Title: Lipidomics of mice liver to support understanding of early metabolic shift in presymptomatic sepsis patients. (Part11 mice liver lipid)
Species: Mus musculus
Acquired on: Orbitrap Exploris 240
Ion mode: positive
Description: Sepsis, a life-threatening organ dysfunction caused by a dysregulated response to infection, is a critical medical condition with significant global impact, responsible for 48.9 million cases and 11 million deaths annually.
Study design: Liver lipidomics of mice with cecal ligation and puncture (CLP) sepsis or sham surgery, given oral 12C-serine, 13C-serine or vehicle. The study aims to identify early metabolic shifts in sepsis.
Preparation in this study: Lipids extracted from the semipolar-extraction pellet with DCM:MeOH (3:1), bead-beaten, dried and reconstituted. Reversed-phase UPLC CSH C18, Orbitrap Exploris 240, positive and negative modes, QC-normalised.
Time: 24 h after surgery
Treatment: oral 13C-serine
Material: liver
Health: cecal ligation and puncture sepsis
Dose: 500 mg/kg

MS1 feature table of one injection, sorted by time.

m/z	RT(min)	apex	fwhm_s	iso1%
349.295	1.15	3.4e5	5	25
546.356	1.16	3.0e6	3	30
431.068	1.16	4.2e5	5	40
471.060	1.16	4.1e5	4	46
418.353	1.16	3.0e5	5	21
366.337	1.18	6.3e5	3	25
556.442	1.18	3.0e5	7	31
301.216	1.22	3.5e5	4	-
521.118	1.22	3.0e5	3	46
282.279	1.23	2.5e6	3	23
300.290	1.23	1.6e6	3	26
302.224	1.23	3.1e5	3	23
458.348	1.24	3.5e5	4	25
468.389	1.25	2.8e5	11	31
414.322	1.26	5.0e5	4	28
330.337	1.28	1.6e6	3	23
417.336	1.28	4.1e5	3	21
370.295	1.29	8.5e5	5	25
572.371	1.29	4.7e5	4	29
293.248	1.31	3.9e5	4	-
400.342	1.32	1.1e6	4	30
415.211	1.32	9.5e5	3	-
460.269	1.32	3.8e5	4	-
523.359	1.33	3.6e6	4	21
442.368	1.33	7.8e5	3	26
544.338	1.33	3.6e5	4	39
634.291	1.34	2.3e6	3	41
580.292	1.34	1.1e6	3	28
534.295	1.34	8.9e5	3	30
302.305	1.34	6.9e5	3	-
606.296	1.34	6.7e5	3	21
650.264	1.34	5.3e5	3	-
650.440	1.34	4.5e5	3	-
515.313	1.34	4.1e5	3	-
482.137	1.34	3.8e5	3	-
304.312	1.34	3.8e5	3	-
478.329	1.34	3.7e5	3	-
580.360	1.34	3.4e5	5	28
303.309	1.34	3.3e5	3	-
594.376	1.35	3.8e5	3	-
